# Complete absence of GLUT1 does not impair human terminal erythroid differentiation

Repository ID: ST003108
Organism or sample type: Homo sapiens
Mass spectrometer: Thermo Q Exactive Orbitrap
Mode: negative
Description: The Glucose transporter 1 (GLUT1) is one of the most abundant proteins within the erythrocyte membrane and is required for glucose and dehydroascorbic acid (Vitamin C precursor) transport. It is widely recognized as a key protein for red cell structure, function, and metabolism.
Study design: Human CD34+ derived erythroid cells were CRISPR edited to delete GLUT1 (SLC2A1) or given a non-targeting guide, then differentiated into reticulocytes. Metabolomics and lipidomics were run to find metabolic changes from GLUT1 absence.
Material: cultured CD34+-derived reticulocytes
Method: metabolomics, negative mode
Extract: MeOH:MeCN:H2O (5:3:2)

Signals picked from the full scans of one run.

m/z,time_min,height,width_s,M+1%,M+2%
868.606,2.28,1.1e4,11,-,-
593.392,2.28,9.6e3,6,-,-
195.138,2.28,9.2e3,4,-,-
573.090,2.28,9.1e3,2,-,-
289.165,2.28,8.2e3,3,-,-
432.307,2.28,7.3e3,3,-,-
909.550,2.29,1.6e4,3,-,-
613.559,2.29,1.2e4,7,-,-
551.362,2.29,6.8e3,3,-,-
315.254,2.30,1.6e4,2,-,-
455.247,2.30,1.5e4,2,-,-
199.133,2.30,9.7e3,3,-,-
329.161,2.30,6.9e3,3,-,-
426.187,2.30,3.9e4,17,-,-
707.393,2.30,1.2e4,4,-,-
595.372,2.30,7.8e3,5,-,-
156.065,2.30,7.2e3,3,-,-
586.531,2.30,6.4e3,5,-,-
575.314,2.31,5.9e4,2,-,-
264.160,2.31,2.0e4,4,-,-
734.412,2.31,1.3e4,2,-,-
122.031,2.31,8.4e3,4,-,-
421.281,2.31,8.3e3,8,-,-
127.039,2.32,5.9e3,3,-,-
607.443,2.32,3.5e4,2,47,-
673.563,2.32,3.3e4,2,-,-
522.390,2.32,1.7e4,14,-,-
241.144,2.32,9.0e3,4,-,-
809.516,2.32,8.1e3,5,-,-
403.180,2.33,5.1e4,2,-,-
301.166,2.33,4.5e4,2,-,-
342.176,2.33,1.9e4,19,-,-
762.508,2.33,1.6e4,3,-,-
447.064,2.33,1.5e4,2,-,-
237.185,2.33,1.2e4,6,-,-
220.146,2.33,1.1e4,2,-,-
706.572,2.33,9.2e3,3,-,-
864.449,2.33,8.5e3,3,-,-
832.514,2.33,8.1e3,4,-,-
145.049,2.34,2.4e4,2,-,-
113.059,2.34,6.4e3,2,-,-
347.259,2.34,3.7e4,2,-,-
313.165,2.34,8.1e3,8,-,-
265.181,2.35,3.8e4,2,-,-
333.243,2.35,2.9e4,2,-,-
321.243,2.35,9.5e3,3,-,-
150.001,2.35,9.3e3,10,-,-
744.140,2.35,8.0e3,9,-,-
91.020,2.36,6.5e4,3,-,-
235.170,2.36,4.8e4,2,-,-
341.270,2.36,1.6e4,2,-,-
780.587,2.36,1.1e4,3,-,-
325.275,2.36,1.0e4,2,-,-
199.097,2.36,7.7e3,6,-,-
569.328,2.36,7.6e3,2,-,-
635.479,2.36,4.3e4,2,-,-
395.208,2.36,3.1e4,2,-,-
423.270,2.36,1.8e4,31,-,-
427.219,2.37,2.7e4,5,-,-
535.351,2.37,1.3e4,5,-,-
508.191,2.37,1.3e4,6,-,-
409.272,2.37,1.0e4,13,-,-
131.070,2.37,9.2e3,9,-,-
561.437,2.37,9.1e3,7,-,-
441.213,2.37,8.4e3,2,-,-
561.159,2.38,5.5e4,2,-,-
515.153,2.38,2.1e4,2,-,-
911.566,2.38,1.4e4,4,-,-
653.459,2.38,1.2e4,5,-,-
241.108,2.38,7.0e3,2,-,-
249.186,2.38,3.5e4,1,-,-
279.233,2.38,9.0e3,4,-,-
72.991,2.38,8.8e3,4,-,-
112.998,2.38,8.4e3,3,-,-
575.314,2.39,6.2e4,1,29,-
271.228,2.39,5.7e4,2,-,-
539.338,2.39,5.6e4,2,-,-
761.582,2.39,4.9e4,32,-,-
524.112,2.39,3.0e4,2,-,-
237.112,2.39,2.7e4,3,-,-
527.253,2.39,2.1e4,13,-,-
828.574,2.39,1.9e4,4,-,-
117.054,2.39,1.8e4,3,-,-
573.310,2.39,1.7e4,2,-,-
136.897,2.39,1.6e4,11,-,-
791.542,2.39,1.5e4,15,-,-
344.270,2.39,1.4e4,6,-,-
597.368,2.39,1.3e4,11,-,-
122.031,2.39,1.3e4,27,-,-
706.570,2.39,1.0e4,3,-,-
725.995,2.39,1.0e4,5,-,-
700.528,2.39,8.2e3,3,-,-
92.020,2.39,8.2e3,2,-,-
501.087,2.39,4.9e4,1,-,-
243.053,2.39,4.5e4,1,-,-
74.988,2.39,2.1e4,2,-,-
301.217,2.39,1.9e4,3,-,-
339.326,2.39,1.7e4,5,-,-
912.569,2.39,9.9e3,3,-,-
593.392,2.39,9.8e3,14,-,-
563.248,2.39,9.7e3,3,-,-
215.032,2.40,1.1e4,5,-,-
145.086,2.40,9.1e3,6,-,-
403.179,2.41,1.6e4,3,-,-
451.290,2.41,4.2e4,34,-,-
455.268,2.41,3.1e4,19,-,-
309.243,2.41,2.8e4,3,-,-
251.201,2.41,2.0e4,3,-,-
397.332,2.41,1.1e4,2,-,-
255.196,2.41,8.7e3,2,-,-
580.359,2.42,2.8e4,30,-,-
155.107,2.42,9.4e3,8,-,-
327.272,2.42,9.3e3,4,-,-
159.101,2.42,9.2e3,4,-,-
253.217,2.42,5.8e4,2,-,-
339.290,2.42,5.7e4,2,-,-
835.533,2.42,4.2e4,9,-,-
543.481,2.42,3.6e4,2,51,-
602.334,2.42,3.3e4,2,-,-
378.293,2.42,2.9e4,34,-,-
469.283,2.42,2.7e4,31,39,-
397.223,2.42,2.5e4,2,-,-
379.213,2.42,2.5e4,2,-,-
365.342,2.42,1.8e4,4,-,-
577.311,2.42,1.3e4,2,-,-
371.066,2.42,1.3e4,3,-,-
298.156,2.42,9.8e3,3,-,-
207.138,2.42,9.1e3,15,-,-
99.044,2.42,9.1e3,6,-,-
215.128,2.42,8.0e3,5,-,-
187.133,2.42,7.3e3,5,-,-
539.339,2.43,5.3e4,2,48,-
187.097,2.43,4.9e4,2,-,-
509.328,2.43,3.2e4,2,-,-
199.133,2.43,2.1e4,3,-,-
298.047,2.43,1.1e4,3,-,-
125.096,2.43,6.7e3,6,-,-
537.322,2.44,2.0e4,2,-,-
653.406,2.44,6.8e4,3,56,-
347.153,2.44,3.5e4,2,-,-
306.135,2.44,1.7e4,2,-,-
431.318,2.44,8.9e3,5,-,-
582.510,2.45,1.6e4,7,-,-
277.217,2.46,4.9e4,2,-,-
861.550,2.46,3.6e4,8,49,-
596.122,2.46,7.1e3,2,-,-
572.481,2.46,1.0e4,8,-,-
455.278,2.46,8.5e3,4,-,-
127.075,2.46,7.6e3,4,-,-
447.236,2.46,7.4e3,3,-,-
726.498,2.46,7.0e3,4,-,-
173.081,2.47,4.3e4,5,-,-
275.238,2.47,3.8e4,2,-,-
405.286,2.47,2.3e4,25,-,-
590.383,2.47,9.4e3,8,-,-
217.853,2.47,6.7e3,3,-,-
153.091,2.47,6.5e3,3,-,-
239.201,2.48,7.3e4,3,17,-
327.181,2.48,4.6e4,2,-,-
596.526,2.48,1.4e4,9,-,-
113.023,2.48,1.1e4,25,-,-
103.039,2.48,9.3e3,4,-,-
373.187,2.48,9.1e3,2,-,-
126.904,2.48,8.3e3,3,-,-
285.083,2.48,7.7e3,5,-,-
257.103,2.48,7.5e3,2,-,-
130.943,2.48,7.5e3,3,-,-
112.014,2.48,6.8e3,2,-,-
157.086,2.48,6.0e4,8,-,-
640.352,2.48,6.0e4,2,36,-
387.203,2.48,1.5e4,2,-,-
209.154,2.48,1.2e4,5,-,-
839.436,2.48,9.3e3,7,-,-
161.034,2.48,7.9e3,4,-,-
845.565,2.48,6.3e3,4,-,-
595.121,2.49,2.0e4,15,-,-
477.265,2.50,2.8e4,2,-,-
289.087,2.50,7.9e3,3,-,-
887.565,2.51,3.9e4,7,-,-
481.302,2.51,2.0e4,10,-,-
705.479,2.51,1.7e4,6,-,-
635.453,2.51,1.5e4,3,-,-
613.559,2.51,1.4e4,19,-,-
273.134,2.51,1.2e4,29,-,-
864.449,2.51,1.1e4,2,-,-
827.563,2.51,1.0e4,11,-,-
313.238,2.51,1.0e4,3,-,-
818.583,2.51,9.8e3,4,-,-
611.408,2.51,9.7e3,3,-,-
193.086,2.51,9.1e3,10,-,-
745.138,2.51,8.2e3,3,-,-
325.286,2.52,5.9e4,2,-,-
388.282,2.52,4.3e4,2,-,-
621.437,2.52,1.7e4,2,-,-
285.243,2.52,1.1e4,2,-,-
127.039,2.52,7.8e3,10,-,-
843.593,2.52,7.6e3,3,-,-
169.065,2.53,1.5e4,11,-,-
236.096,2.53,9.5e3,3,-,-
271.119,2.53,8.6e3,10,-,-
